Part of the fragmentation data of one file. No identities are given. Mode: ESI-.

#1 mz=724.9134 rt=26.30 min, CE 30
# mass/charge  rel. int.
61.9882  473
112.9855  1805
119.9468  449
146.9658  926
180.9730  597
184.9843  1730
200.9548  9999
248.9607  1141
366.9403  2961

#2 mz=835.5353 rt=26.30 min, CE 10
# mass/charge  rel. int.
834.5206  182
835.5334  9999

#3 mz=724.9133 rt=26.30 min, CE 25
# mass/charge  rel. int.
61.9880  379
112.9855  1251
119.9467  377
146.9659  1008
180.9729  536
184.9843  2068
200.9547  9999
248.9607  1805
316.9481  845
366.9403  6938

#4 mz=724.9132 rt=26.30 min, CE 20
# mass/charge  rel. int.
61.9881  323
112.9855  726
146.9659  809
184.9843  1745
200.9548  6889
248.9607  1300
316.9482  1700
366.9403  9999
384.9357  547
532.9259  544

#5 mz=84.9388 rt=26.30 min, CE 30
# mass/charge  rel. int.
55.0186  9999

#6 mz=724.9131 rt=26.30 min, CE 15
# mass/charge  rel. int.
112.9851  467
146.9658  622
146.9871  345
184.9843  1269
200.9548  3291
248.9604  442
316.9481  1319
366.9403  9999
384.9355  727
452.9230  709
532.9255  2494

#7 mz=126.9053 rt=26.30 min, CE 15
# mass/charge  rel. int.
82.9438  231
126.9049  9999

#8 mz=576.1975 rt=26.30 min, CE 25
# mass/charge  rel. int.
61.9881  349
68.9956  421
112.9855  4836
119.9468  1183
146.9658  900
159.8994  593
160.8420  983
162.8390  403
187.8611  552
203.8895  9999
303.8519  318
321.8727  567
371.8490  328
418.2132  868
437.2118  406
455.1788  1733
482.2099  495
496.2297  1018
531.1981  9682
576.1963  4597

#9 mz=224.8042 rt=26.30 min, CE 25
# mass/charge  rel. int.
96.9600  180
104.9280  215
126.9050  2536
224.8036  9999

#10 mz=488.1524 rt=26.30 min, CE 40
# mass/charge  rel. int.
61.9882  151
92.9278  110
119.9469  204
125.8730  97
141.8680  219
159.8786  88
160.8420  1854
199.8921  474
208.8248  74
213.9077  407
226.9156  277
234.8609  224
240.9312  123
254.9471  161
268.9629  91
282.9785  93
453.1819  2424
488.1507  9999

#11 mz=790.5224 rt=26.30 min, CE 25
# mass/charge  rel. int.
418.2131  9999
450.2030  824
745.5218  742

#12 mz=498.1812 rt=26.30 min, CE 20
# mass/charge  rel. int.
119.9468  454
125.8730  2209
146.9659  342
293.8229  247
303.8515  218
418.2129  1644
453.1818  6772
498.1795  9999

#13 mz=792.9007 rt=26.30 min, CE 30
# mass/charge  rel. int.
61.9882  852
112.9855  1276
119.9469  692
121.9436  302
129.9754  302
146.9659  1220
180.9729  447
184.9843  2519
200.9547  9999
248.9606  1194
316.9480  353
366.9402  9106

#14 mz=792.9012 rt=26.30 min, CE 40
# mass/charge  rel. int.
61.9882  771
112.9855  1382
119.9469  595
146.9659  760
184.9843  1741
200.9547  9999
366.9402  1412

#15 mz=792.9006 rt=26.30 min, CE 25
# mass/charge  rel. int.
61.9882  756
112.9855  780
119.9467  525
146.9658  1300
180.9728  360
184.9843  1937
200.9548  5561
248.9606  1587
316.9480  1089
366.9403  9999
532.9255  1014

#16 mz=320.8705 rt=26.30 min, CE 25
# mass/charge  rel. int.
116.9279  911
121.0650  564
126.9040  662
131.0356  9999
132.0388  545
138.8900  4858
184.8952  412
193.0500  1659
240.9780  495
320.8699  1516

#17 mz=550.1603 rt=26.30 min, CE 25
# mass/charge  rel. int.
209.9188  334
219.8455  735
221.8421  9999
512.1858  341
514.1827  565
550.1583  360

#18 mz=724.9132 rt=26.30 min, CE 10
# mass/charge  rel. int.
61.9880  423
112.9852  773
146.9657  995
146.9872  508
184.9839  917
200.9548  1471
250.9761  420
316.9479  433
366.9403  9179
452.9231  1527
520.9116  446
532.9256  9999
588.8984  445

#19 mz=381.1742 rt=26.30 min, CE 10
# mass/charge  rel. int.
86.9856  201
126.9042  85
246.0382  87
268.9823  54
312.9719  57
381.1735  9999

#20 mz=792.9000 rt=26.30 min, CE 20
# mass/charge  rel. int.
61.9880  997
112.9852  770
119.9466  754
129.9753  549
146.9659  1745
184.9842  1911
200.9549  3169
248.9609  2202
316.9484  2234
366.9403  9999
384.9360  1589
452.9229  410
532.9254  3862

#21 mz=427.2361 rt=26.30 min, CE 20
# mass/charge  rel. int.
94.9247  67
100.9332  92
112.9851  79
116.9282  142
119.9465  58
129.0237  124
144.9231  98
146.9659  237
174.9521  111
201.9060  141
206.8977  76
222.8681  82
223.8879  181
223.9000  70
256.8248  142
274.8856  193
291.8755  779
300.8104  91
358.7693  78
427.2344  9999

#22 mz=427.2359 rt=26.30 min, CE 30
# mass/charge  rel. int.
61.9882  270
94.9248  212
99.9256  256
100.9335  1222
112.9853  161
116.9284  422
119.9466  137
121.9437  96
129.0239  260
144.9232  88
146.9658  297
158.9574  666
159.9288  323
160.9365  135
164.8387  104
173.9445  859
174.9524  2154
177.9395  746
201.9758  183
206.8979  454
215.9914  87
223.8883  991
256.8250  149
291.8757  285
300.8104  256
409.2238  634
412.2109  679
427.2344  9999

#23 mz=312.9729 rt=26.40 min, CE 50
# mass/charge  rel. int.
68.9949  1456
74.9899  1535
79.9564  763
86.9376  328
91.0213  4426
93.0005  4213
100.9326  395
116.9275  573
117.0198  1267
118.9918  9735
126.9042  2337
131.0354  847
131.8655  370
132.8733  487
183.0114  9999
184.0146  8363
185.0074  4711
185.0231  671
186.0151  380
199.0063  519

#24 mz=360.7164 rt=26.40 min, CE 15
# mass/charge  rel. int.
144.9231  79
146.9656  56
157.0117  195
166.8352  55
223.8880  132
291.8756  190
292.8759  120
293.1787  271
300.8103  130
360.7148  9999

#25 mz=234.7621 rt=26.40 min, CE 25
# mass/charge  rel. int.
126.9049  307
132.8678  1778
134.8653  9999
136.8628  4523
190.8425  669
234.7615  802

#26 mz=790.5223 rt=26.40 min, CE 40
# mass/charge  rel. int.
61.9882  1551
78.9587  575
92.9275  481
94.9247  341
96.9693  713
102.9563  324
119.9469  2241
121.9435  393
129.9752  458
146.9658  1274
160.8416  319
418.2129  9999
450.2022  751
745.5217  1805

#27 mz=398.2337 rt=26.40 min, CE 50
# mass/charge  rel. int.
79.9564  5331
80.9642  831
96.9592  961
165.0549  1863
259.1697  938
296.1684  820
321.1701  1242
324.1596  939
325.1634  3300
326.1662  9999
327.1687  1266
328.1455  914
337.2077  1283
340.1819  934
342.1626  968
343.1723  2134
344.1767  4265
345.1802  546
350.2024  531
351.2236  1344
352.2304  663
365.2261  695
367.1909  645
368.2137  2678
382.2291  4321
383.2314  771
384.2085  2119
385.2147  711

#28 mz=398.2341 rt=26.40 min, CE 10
# mass/charge  rel. int.
112.9848  3803
248.9597  5678
264.8558  5649
332.8438  9999
332.8972  4638
384.2111  3747

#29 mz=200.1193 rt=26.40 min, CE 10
# mass/charge  rel. int.
200.1191  9999

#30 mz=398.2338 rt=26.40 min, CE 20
# mass/charge  rel. int.
112.9846  5434
150.9153  2159
196.9211  3750
264.8563  9999
385.2160  2898

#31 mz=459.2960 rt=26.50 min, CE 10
# mass/charge  rel. int.
119.9469  136
129.9754  56
146.9657  69
197.9629  52
255.9221  177
322.8154  81
323.9095  457
390.8028  160
391.8969  75
459.2942  9999

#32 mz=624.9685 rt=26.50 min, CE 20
# mass/charge  rel. int.
187.0053  164
604.9627  98
624.9679  9999

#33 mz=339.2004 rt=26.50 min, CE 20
# mass/charge  rel. int.
112.9846  69
187.0062  63
203.9361  62
339.1997  9999

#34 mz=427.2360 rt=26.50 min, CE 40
# mass/charge  rel. int.
61.9882  3232
94.9249  1095
99.9257  5976
100.9335  8290
115.9205  877
116.9284  2556
129.0237  683
158.9574  6708
159.9289  4157
160.9367  3806
162.9159  1023
173.9445  6303
174.9524  8715
175.9602  1339
176.9316  1681
177.9031  939
177.9395  9999
179.9187  794
196.8691  785
201.9759  2690
206.8980  2098
215.9917  1053
223.8882  3476
230.0073  695
300.8105  1162
409.2238  2073
412.2109  3745
427.2343  5776

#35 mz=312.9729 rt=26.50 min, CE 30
# mass/charge  rel. int.
68.9947  358
91.0213  4222
93.0006  723
112.9846  460
117.0197  491
118.9918  9999
126.9041  613
132.8733  505
178.0503  668
268.9826  2514

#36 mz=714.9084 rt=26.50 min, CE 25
# mass/charge  rel. int.
61.9881  319
84.9904  314
102.9567  867
112.9855  482
119.9468  438
134.9874  493
146.9658  917
170.9441  309
184.9843  952
200.9547  9999
238.9319  1935
248.9605  484
250.9762  3413
266.9466  1935
306.9193  1400
382.9353  1909
416.9617  1183

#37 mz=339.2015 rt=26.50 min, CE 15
# mass/charge  rel. int.
116.9282  54
119.9469  121
134.8945  78
144.9233  65
196.8690  62
202.9775  60
203.9369  73
254.8280  347
281.8469  150
339.2001  9999

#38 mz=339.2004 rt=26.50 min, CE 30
# mass/charge  rel. int.
183.0116  116
187.0062  76
339.1997  9999

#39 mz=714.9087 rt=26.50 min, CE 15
# mass/charge  rel. int.
134.9873  577
146.9659  640
184.9842  1131
200.9547  9999
238.9319  415
250.9763  767
266.9467  2214
306.9194  1523
316.9462  529
366.9402  944
374.9066  990
382.9353  2881
416.9614  1128
432.9321  553
442.8942  859
548.9206  1232

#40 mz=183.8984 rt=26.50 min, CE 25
# mass/charge  rel. int.
57.9756  344
85.9995  538
137.9050  9999

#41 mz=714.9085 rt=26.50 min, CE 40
# mass/charge  rel. int.
61.9882  1214
84.9905  3137
92.9276  368
94.9246  379
102.9567  3872
112.9855  1979
119.9469  1273
121.9438  596
134.9874  658
146.9659  1534
164.8387  365
170.9440  579
184.9842  1981
200.9547  5102
238.9318  469
250.9762  9999
266.9466  503

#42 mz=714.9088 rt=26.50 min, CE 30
# mass/charge  rel. int.
61.9882  637
84.9905  788
102.9567  2202
112.9855  1072
119.9468  736
121.9437  325
129.9755  314
134.9874  691
146.9658  1450
170.9441  599
180.9729  416
184.9843  1448
200.9547  9999
238.9319  2251
248.9606  507
250.9762  7895
266.9467  1739
306.9194  707
382.9354  1367
416.9619  1177

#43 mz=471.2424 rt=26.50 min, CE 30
# mass/charge  rel. int.
96.9589  351
187.0057  59
471.2416  9999

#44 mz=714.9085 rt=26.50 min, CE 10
# mass/charge  rel. int.
134.9872  713
146.9658  997
184.9844  1466
200.9548  9999
250.9765  354
266.9467  1985
306.9195  400
316.9448  485
366.9402  1980
382.9351  1770
416.9630  664
432.9317  1280
442.8942  1542
510.8829  445
548.9207  2890
578.8699  629

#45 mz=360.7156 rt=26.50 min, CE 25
# mass/charge  rel. int.
100.9329  72
126.9045  1067
157.0113  134
223.8882  81
293.1789  183
300.8104  58
360.7145  9999

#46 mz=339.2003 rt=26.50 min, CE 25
# mass/charge  rel. int.
112.9845  60
187.0062  84
339.1996  9999

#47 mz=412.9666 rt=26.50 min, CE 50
# mass/charge  rel. int.
79.9563  1871
80.9639  584
92.9268  758
96.9590  9999
99.9245  399
102.9317  566
107.0492  3984
118.9229  1300
118.9915  2673
168.9884  2851
187.0061  3183
208.8237  746

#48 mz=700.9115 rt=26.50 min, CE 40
# mass/charge  rel. int.
119.9468  305
184.9844  1437
200.9549  413
202.9518  9999
368.9371  585

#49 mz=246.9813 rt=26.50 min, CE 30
# mass/charge  rel. int.
57.9749  348
96.9594  781
118.9920  2978
130.9919  9999
131.9952  322
134.0605  464
178.0505  599
180.9888  2761
246.9808  2566

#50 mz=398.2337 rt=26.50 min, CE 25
# mass/charge  rel. int.
79.9564  9491
92.9271  2619
112.9845  9999
150.9153  4143
172.9906  1770
187.0059  2126
194.9237  1427
196.8684  7104
264.8564  7900
319.1544  5912
321.1703  9037

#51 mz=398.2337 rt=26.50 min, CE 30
# mass/charge  rel. int.
79.9564  9999
80.9639  1789
106.9254  953
112.9847  3513
150.9151  1421
165.0548  710
196.8681  2746
206.8973  914
245.0118  2186
264.8562  1206
319.1538  3513
320.1578  969
321.1701  6552
322.1734  1278
382.2294  1537
385.2158  1041

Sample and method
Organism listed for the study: Homo sapiens
Title: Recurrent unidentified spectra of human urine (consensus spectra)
